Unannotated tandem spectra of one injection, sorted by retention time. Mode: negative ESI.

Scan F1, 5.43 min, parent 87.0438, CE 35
WEAK at m/z 50.403; 54.433; 54.779; 79.674; 83.280.
VERY STRONG at m/z 87.044.

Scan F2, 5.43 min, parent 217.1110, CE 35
STRONG at m/z 59.005; 124.890; 137.154; 149.116; 188.895; 189.196; 217.109.
VERY STRONG at m/z 126.904; 187.108.

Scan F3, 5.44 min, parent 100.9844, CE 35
MEDIUM at m/z 53.952; 56.978.
STRONG at m/z 58.029; 60.992.
VERY STRONG at m/z 56.995.

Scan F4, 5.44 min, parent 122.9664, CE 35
WEAK at m/z 96.044.
MEDIUM at m/z 58.029; 65.974; 75.996; 110.847.
STRONG at m/z 56.995; 82.029.
VERY STRONG at m/z 81.045.

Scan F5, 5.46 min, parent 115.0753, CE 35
WEAK at m/z 54.914; 73.088; 83.886.
MEDIUM at m/z 71.013; 71.049; 73.039; 97.028.
VERY STRONG at m/z 115.075.

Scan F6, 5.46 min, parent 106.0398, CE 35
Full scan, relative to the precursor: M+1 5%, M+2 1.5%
WEAK at m/z 53.049; 59.995; 68.042.
MEDIUM at m/z 64.018; 65.013.
VERY STRONG at m/z 106.040.

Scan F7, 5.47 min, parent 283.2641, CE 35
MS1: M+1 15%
WEAK at m/z 219.090.
VERY STRONG at m/z 283.264.

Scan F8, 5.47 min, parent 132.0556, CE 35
WEAK at m/z 50.003; 52.077; 92.061.
MEDIUM at m/z 65.013; 77.013; 81.045; 93.000; 103.982.
STRONG at m/z 105.045.
VERY STRONG at m/z 67.029; 91.029; 132.056.

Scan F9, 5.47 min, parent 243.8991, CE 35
WEAK at m/z 219.754.
MEDIUM at m/z 197.906; 243.899.
VERY STRONG at m/z 61.987.

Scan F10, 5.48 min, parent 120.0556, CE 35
WEAK at m/z 66.883; 87.118; 103.919.
MEDIUM at m/z 61.987.
VERY STRONG at m/z 120.056.

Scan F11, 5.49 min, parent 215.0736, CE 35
WEAK at m/z 61.987; 64.969; 92.049; 93.053; 94.037; 114.935; 122.893; 126.904; 137.026; 138.039; 139.042; 142.996; 143.005; 143.046; 144.000; 144.008; 147.100; 153.091; 158.008; 159.011; 171.020; 171.102; 172.003; 186.897.
MEDIUM at m/z 65.957; 66.965; 149.116.
VERY STRONG at m/z 215.074.

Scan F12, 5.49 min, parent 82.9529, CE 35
WEAK at m/z 66.958.
VERY STRONG at m/z 82.953.

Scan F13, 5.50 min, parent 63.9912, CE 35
WEAK at m/z 63.961.
VERY STRONG at m/z 63.991.

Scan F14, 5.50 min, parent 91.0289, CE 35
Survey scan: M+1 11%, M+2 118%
WEAK at m/z 53.022; 59.013; 61.968; 64.018; 75.961.
MEDIUM at m/z 50.002; 59.966.
STRONG at m/z 74.990.
VERY STRONG at m/z 91.029.

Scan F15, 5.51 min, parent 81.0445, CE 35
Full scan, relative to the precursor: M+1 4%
WEAK at m/z 64.018.
MEDIUM at m/z 65.013.
VERY STRONG at m/z 81.045.

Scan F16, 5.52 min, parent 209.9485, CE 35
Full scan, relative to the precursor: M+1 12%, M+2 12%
WEAK at m/z 63.961; 64.969; 92.049.
MEDIUM at m/z 141.001; 156.012.
STRONG at m/z 209.949.
VERY STRONG at m/z 61.987.

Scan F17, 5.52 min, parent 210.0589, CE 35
WEAK at m/z 63.961; 64.969; 92.049.
MEDIUM at m/z 141.001; 156.012.
STRONG at m/z 210.059.
VERY STRONG at m/z 61.987.

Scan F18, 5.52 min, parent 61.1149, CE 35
VERY STRONG at m/z 60.992.

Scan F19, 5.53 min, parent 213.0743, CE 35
WEAK at m/z 63.961; 65.957; 65.968; 66.965; 92.049; 93.053; 94.037; 136.043; 137.046; 141.001; 142.004; 146.097; 147.100; 148.112; 156.012; 157.015.
MEDIUM at m/z 64.969; 149.116.
VERY STRONG at m/z 213.078.

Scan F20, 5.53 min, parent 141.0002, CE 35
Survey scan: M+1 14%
MEDIUM at m/z 51.965; 61.987; 62.926; 66.903; 74.993; 114.008.
VERY STRONG at m/z 63.961; 141.001.

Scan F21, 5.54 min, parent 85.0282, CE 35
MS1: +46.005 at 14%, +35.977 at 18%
WEAK at m/z 66.914.
STRONG at m/z 68.955.
VERY STRONG at m/z 85.028.

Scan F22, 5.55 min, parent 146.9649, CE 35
VERY STRONG at m/z 61.987.

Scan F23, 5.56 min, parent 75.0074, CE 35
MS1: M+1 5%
WEAK at m/z 52.862; 63.880; 65.172; 66.938.
STRONG at m/z 59.966.
VERY STRONG at m/z 75.008.

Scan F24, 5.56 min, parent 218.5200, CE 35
VERY STRONG at m/z 66.994; 83.049; 107.087.

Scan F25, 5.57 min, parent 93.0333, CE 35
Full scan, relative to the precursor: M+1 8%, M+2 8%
WEAK at m/z 59.966; 65.013; 65.038; 65.997; 70.072; 73.010; 74.990; 75.961; 76.969.
VERY STRONG at m/z 93.033.

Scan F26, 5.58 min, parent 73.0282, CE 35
WEAK at m/z 72.992; 73.094.
VERY STRONG at m/z 73.028.

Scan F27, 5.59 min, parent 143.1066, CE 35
WEAK at m/z 62.058.
MEDIUM at m/z 99.925.
VERY STRONG at m/z 143.107.

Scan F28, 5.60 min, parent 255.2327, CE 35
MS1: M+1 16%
VERY STRONG at m/z 255.233.

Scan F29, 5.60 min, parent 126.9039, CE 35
VERY STRONG at m/z 126.904.

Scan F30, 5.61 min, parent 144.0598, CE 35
MEDIUM at m/z 75.931; 107.995.
VERY STRONG at m/z 99.925.

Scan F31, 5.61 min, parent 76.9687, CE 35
WEAK at m/z 59.966; 59.984.
VERY STRONG at m/z 76.969.

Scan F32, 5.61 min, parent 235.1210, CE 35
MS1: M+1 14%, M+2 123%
WEAK at m/z 149.060; 149.096; 190.099; 203.071; 207.139; 216.103; 217.087; 217.097; 217.110; 220.098; 220.146.
MEDIUM at m/z 218.094.
STRONG at m/z 177.091.
VERY STRONG at m/z 235.121.

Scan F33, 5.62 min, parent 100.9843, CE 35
MEDIUM at m/z 59.994; 61.987; 100.985.
STRONG at m/z 58.029; 60.992.
VERY STRONG at m/z 56.995.

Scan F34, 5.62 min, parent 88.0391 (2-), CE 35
MEDIUM at m/z 56.428; 73.014; 75.751; 91.842; 96.990; 134.333.
VERY STRONG at m/z 88.039.

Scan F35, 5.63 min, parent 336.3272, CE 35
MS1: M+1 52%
WEAK at m/z 58.029; 61.987; 74.917; 97.006; 194.089; 226.921; 274.881; 317.891; 318.888; 333.758.
VERY STRONG at m/z 336.327.

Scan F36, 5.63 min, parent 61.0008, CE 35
VERY STRONG at m/z 60.992.

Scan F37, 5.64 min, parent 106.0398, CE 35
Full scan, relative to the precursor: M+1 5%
WEAK at m/z 59.974; 59.995; 60.945; 61.927; 79.029.
MEDIUM at m/z 64.018; 65.013.
VERY STRONG at m/z 106.040.

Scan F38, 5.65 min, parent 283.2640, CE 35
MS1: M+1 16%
WEAK at m/z 61.987.
VERY STRONG at m/z 283.264.

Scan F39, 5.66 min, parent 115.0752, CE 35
WEAK at m/z 59.013; 73.039; 106.955; 111.999.
MEDIUM at m/z 71.013; 71.049.
VERY STRONG at m/z 115.075.

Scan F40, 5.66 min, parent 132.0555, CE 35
MEDIUM at m/z 65.013; 77.013; 81.045; 93.000; 105.045.
VERY STRONG at m/z 67.029; 91.029; 132.056.

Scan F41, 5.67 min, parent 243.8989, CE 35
WEAK at m/z 151.913; 218.202.
MEDIUM at m/z 197.906.
STRONG at m/z 243.899.
VERY STRONG at m/z 61.987.

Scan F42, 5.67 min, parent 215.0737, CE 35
WEAK at m/z 61.987; 64.969; 81.952; 92.049; 93.034; 93.053; 111.080; 122.893; 126.904; 138.039; 139.042; 142.996; 144.000; 144.008; 147.100; 150.019; 153.091; 158.007; 159.011; 171.019; 171.102; 186.897.
MEDIUM at m/z 65.957; 66.965; 149.116.
VERY STRONG at m/z 215.074.

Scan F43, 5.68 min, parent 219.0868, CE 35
VERY STRONG at m/z 72.913; 72.955; 100.092; 145.049; 207.798.

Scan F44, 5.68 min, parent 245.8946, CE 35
WEAK at m/z 153.908.
MEDIUM at m/z 199.901; 245.894.
VERY STRONG at m/z 61.987.

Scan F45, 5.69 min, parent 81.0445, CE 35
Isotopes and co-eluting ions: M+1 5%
WEAK at m/z 64.018.
MEDIUM at m/z 65.013.
VERY STRONG at m/z 81.045.

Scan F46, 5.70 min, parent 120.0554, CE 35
WEAK at m/z 61.987; 103.919.
VERY STRONG at m/z 120.056.

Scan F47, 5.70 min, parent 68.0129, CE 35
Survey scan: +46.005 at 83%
WEAK at m/z 54.214; 57.210; 65.997.
STRONG at m/z 50.002.
VERY STRONG at m/z 68.013.

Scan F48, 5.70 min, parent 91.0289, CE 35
WEAK at m/z 52.082; 56.997; 59.013; 64.018; 75.961.
MEDIUM at m/z 50.002; 59.966.
STRONG at m/z 74.990.
VERY STRONG at m/z 91.029.

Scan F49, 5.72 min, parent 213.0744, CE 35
WEAK at m/z 63.961; 65.968; 66.965; 92.049; 93.053; 136.043; 137.046; 141.001; 142.004; 146.096; 147.100; 148.112; 156.012; 157.015.
MEDIUM at m/z 64.969; 149.116.
VERY STRONG at m/z 213.078.

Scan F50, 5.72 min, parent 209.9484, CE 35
WEAK at m/z 63.961; 64.969; 92.049.
MEDIUM at m/z 141.001; 156.012.
STRONG at m/z 209.949.
VERY STRONG at m/z 61.987.

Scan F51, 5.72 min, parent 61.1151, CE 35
VERY STRONG at m/z 60.992.

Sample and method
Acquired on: Q Exactive
Latitude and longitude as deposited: 48.15 N, 123.01 W
Dose: 90 nM
Material: marine particulate matter on filter
Method: HILIC negative mode DDA
Treatment: 13C7,15N-labelled homarine
Time: 24 hours
Setting: Puget Sound seawater, 8 m depth, summer
Title: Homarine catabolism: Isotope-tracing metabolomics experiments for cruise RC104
